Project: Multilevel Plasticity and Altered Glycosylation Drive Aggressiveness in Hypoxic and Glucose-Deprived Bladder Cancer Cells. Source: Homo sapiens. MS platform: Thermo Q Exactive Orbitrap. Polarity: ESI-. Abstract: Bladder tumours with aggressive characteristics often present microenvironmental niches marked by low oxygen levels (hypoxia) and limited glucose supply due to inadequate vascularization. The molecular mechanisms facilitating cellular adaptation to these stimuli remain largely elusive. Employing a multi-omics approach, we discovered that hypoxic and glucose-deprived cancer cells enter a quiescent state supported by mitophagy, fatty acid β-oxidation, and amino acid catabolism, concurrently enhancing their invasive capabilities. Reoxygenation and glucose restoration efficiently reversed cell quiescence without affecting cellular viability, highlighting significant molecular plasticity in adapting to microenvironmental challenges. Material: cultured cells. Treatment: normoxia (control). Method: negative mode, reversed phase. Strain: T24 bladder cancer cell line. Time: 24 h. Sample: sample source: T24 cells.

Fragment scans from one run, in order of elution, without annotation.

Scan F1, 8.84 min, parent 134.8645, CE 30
52.9426	2
83.9616	2
134.8647	100

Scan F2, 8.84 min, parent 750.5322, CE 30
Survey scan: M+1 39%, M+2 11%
78.9580	78
93.8887	7
165.0603	12
168.0431	29
172.0030	6
227.2022	100
255.2346	67
609.9512	8
660.1772	8
660.2745	9

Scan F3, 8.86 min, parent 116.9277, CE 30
66.0085	5
73.0284	1
79.9533	1
90.0084	1
99.9248	26
100.9250	3
104.9282	1
116.9277	100

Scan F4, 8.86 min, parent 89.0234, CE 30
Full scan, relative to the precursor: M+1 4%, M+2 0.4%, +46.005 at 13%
51.1662	4
52.3983	4
61.6661	4
78.4328	5
89.0235	100

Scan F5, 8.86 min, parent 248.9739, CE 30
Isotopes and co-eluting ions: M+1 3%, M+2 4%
83.8931	49
112.9851	87
121.9090	53
165.0102	73
165.0656	66
248.9748	100

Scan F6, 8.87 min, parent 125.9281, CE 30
57.9745	19
59.2699	9
69.2358	10
100.4836	11
125.9279	100

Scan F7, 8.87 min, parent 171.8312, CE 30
61.9870	13
63.9453	7
99.9250	9
127.8805	13
134.8645	84
136.8621	100
154.9470	42
165.0173	8
165.0586	14
171.8310	10

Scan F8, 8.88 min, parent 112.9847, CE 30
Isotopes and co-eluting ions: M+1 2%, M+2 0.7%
68.9946	100
112.9846	4

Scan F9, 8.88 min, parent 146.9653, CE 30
61.9872	100

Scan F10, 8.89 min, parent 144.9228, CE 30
80.9945	41
99.0804	4
101.0600	6
101.9510	4
102.9223	6
115.9198	100
138.9114	4

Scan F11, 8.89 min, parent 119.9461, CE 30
50.1507	2
51.8679	3
61.9871	100
68.3912	4
77.1711	4
101.1845	3

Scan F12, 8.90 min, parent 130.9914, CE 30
61.9872	100

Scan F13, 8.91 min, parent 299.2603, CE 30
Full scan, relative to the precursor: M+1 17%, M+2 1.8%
71.9822	6
86.8889	8
93.8764	6
165.0626	11
295.3226	8
299.2596	100

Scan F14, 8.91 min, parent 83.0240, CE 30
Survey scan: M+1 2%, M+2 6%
74.4181	4
83.0240	100

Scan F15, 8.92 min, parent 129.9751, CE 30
61.9872	100

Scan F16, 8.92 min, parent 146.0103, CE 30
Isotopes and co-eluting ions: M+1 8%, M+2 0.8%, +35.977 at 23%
61.9872	100

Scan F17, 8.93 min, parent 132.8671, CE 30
61.9871	9
63.9914	4
68.9946	100
112.9848	36
115.9199	16
132.8672	68

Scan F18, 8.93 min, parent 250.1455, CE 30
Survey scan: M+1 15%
57.9908	1
68.9943	4
112.9849	7
116.1036	1
135.1448	1
164.9718	1
165.0604	1
194.0925	1
233.2026	1
246.9470	1
250.1456	100

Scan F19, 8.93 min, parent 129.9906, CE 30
61.9872	100

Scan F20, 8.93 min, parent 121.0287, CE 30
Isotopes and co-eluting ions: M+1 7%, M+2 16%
61.9872	42
69.9059	5
75.8746	4
91.0236	5
93.0334	8
121.0287	100

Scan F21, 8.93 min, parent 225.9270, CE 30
58.9566	6
61.9871	100
165.0581	9
165.1122	7
225.9274	28

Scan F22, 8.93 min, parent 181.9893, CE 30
61.9871	2
68.9945	53
88.0018	3
112.9847	100

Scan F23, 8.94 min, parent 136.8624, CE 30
79.9335	6
93.0331	13
108.0208	8
109.0504	13
122.9904	8
127.9326	8
136.8619	100

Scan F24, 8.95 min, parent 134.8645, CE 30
61.9448	2
134.8648	100

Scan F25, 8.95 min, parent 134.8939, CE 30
65.9795	4
109.0512	6
134.8940	100

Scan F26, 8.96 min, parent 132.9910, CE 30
61.9871	7
63.9913	3
68.9946	100
112.9848	32
115.9199	12

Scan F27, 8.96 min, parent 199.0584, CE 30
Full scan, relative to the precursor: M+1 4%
61.9872	100
115.8949	4
124.1273	4
138.0509	3
140.8794	3
165.0078	4
165.0631	7

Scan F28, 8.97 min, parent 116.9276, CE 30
66.0087	5
73.0281	1
90.0086	1
96.1282	1
99.9248	24
100.9249	3
116.9277	100

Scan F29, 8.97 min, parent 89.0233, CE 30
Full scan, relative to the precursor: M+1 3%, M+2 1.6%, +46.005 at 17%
53.0956	3
58.3329	3
74.8701	3
82.5854	3
85.2029	3
89.0234	100

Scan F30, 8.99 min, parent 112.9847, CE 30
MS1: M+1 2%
68.9946	100
112.9848	3

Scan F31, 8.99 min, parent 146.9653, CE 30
61.9872	100

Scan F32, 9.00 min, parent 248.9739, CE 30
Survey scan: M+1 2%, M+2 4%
68.9947	40
112.9846	53
165.0341	31
165.0510	47
173.0585	33
205.2583	33
248.9759	100

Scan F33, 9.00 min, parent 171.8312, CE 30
61.9871	12
99.9248	14
115.9198	10
134.8649	90
136.8623	100
154.9471	46
165.0531	10
171.8319	16

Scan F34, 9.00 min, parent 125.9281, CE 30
53.2537	8
57.0224	7
73.7616	8
74.2961	8
75.4488	9
87.5759	9
97.6520	8
125.9283	100

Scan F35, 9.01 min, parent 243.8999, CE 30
61.9872	100
80.9886	9
165.0568	18
201.1459	12

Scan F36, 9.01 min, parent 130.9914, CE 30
61.9872	100

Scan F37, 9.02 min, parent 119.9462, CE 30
54.2975	3
61.9872	100
72.1570	3
77.0995	4
102.9224	7
111.1803	3

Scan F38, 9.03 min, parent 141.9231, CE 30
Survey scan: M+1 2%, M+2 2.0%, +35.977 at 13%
51.9579	4
62.0670	4
99.9249	100
109.9330	10
141.9228	7

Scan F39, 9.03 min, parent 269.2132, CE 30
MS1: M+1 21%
52.9649	9
53.8969	11
59.0126	20
116.8745	10
165.0532	27
269.2133	100

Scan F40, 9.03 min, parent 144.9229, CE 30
62.8897	4
80.9947	29
91.9278	5
99.0806	10
101.0598	6
102.9225	5
115.9199	100
116.9203	6
123.8418	4
134.9277	5

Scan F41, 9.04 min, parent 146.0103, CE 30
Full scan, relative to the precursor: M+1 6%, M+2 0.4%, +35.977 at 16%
61.9872	100

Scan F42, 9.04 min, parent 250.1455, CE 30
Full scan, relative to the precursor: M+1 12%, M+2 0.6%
60.0680	2
68.9945	15
97.0626	2
112.9847	29
164.9984	3
165.0531	7
172.9652	2
221.0164	2
250.1457	100

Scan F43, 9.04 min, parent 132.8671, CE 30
61.9871	8
63.9913	8
68.9946	100
112.9849	30
115.9200	16
132.8672	82

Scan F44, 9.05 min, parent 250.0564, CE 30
68.9946	86
95.9331	11
112.9846	100
165.0314	13
165.0522	19
199.0230	12
205.1603	16

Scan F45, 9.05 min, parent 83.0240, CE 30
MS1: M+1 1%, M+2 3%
59.0800	3
70.9623	3
71.9893	5
83.0239	100

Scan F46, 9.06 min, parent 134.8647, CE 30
99.9250	4
134.8647	100

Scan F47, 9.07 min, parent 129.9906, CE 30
61.9872	100

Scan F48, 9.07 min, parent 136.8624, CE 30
80.8941	5
93.0335	14
108.0213	6
109.0512	9
136.8623	100

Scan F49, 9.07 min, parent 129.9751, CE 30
61.9872	100

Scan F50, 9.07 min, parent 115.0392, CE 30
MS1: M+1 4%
71.0490	72
83.0555	10
99.9250	100
115.0393	14

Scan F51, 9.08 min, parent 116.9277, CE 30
66.0084	4
73.0281	1
88.8772	1
90.0093	1
99.9248	28
100.9249	3
116.9276	100

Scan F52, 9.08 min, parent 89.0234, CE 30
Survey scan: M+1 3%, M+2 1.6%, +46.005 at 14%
57.4635	3
70.0147	4
80.7978	4
89.0234	100

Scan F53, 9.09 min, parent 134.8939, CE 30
57.9047	3
69.0490	3
73.9299	3
92.0239	3
99.9249	4
108.9936	3
109.0513	4
117.9238	3
134.8939	100

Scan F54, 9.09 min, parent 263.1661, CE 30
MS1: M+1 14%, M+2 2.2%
102.1330	5
147.0808	6
165.0361	10
165.0841	6
219.1757	39
263.1669	100

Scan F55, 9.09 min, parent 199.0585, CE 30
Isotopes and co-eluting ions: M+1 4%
61.9872	100
120.9799	3
136.8621	4
162.8385	4
165.0377	4

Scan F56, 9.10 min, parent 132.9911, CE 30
61.9872	3
63.9915	4
68.9946	100
112.9847	27
115.9199	17

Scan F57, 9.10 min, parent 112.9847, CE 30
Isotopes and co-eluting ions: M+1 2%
68.9946	100
112.9849	3

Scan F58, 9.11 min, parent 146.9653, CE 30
61.9872	100

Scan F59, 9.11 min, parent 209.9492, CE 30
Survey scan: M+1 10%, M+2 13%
50.9436	4
61.9872	100
104.9557	5
136.9400	6
165.0388	9
200.9177	5
209.9491	24

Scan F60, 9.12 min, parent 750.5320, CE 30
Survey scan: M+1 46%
66.0996	9
72.0814	8
78.9580	94
165.0403	29
168.0439	18
227.2020	100
255.2336	84
326.0415	11
564.2595	14

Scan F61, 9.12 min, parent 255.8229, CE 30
147.8417	12
165.0357	19
165.0473	14
181.1777	13
185.7729	12
219.8461	100
220.1994	14

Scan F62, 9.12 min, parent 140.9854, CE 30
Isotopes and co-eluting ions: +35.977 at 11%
68.9943	5
87.0391	5
99.9249	100
109.9328	8

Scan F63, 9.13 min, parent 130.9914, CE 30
61.9872	100
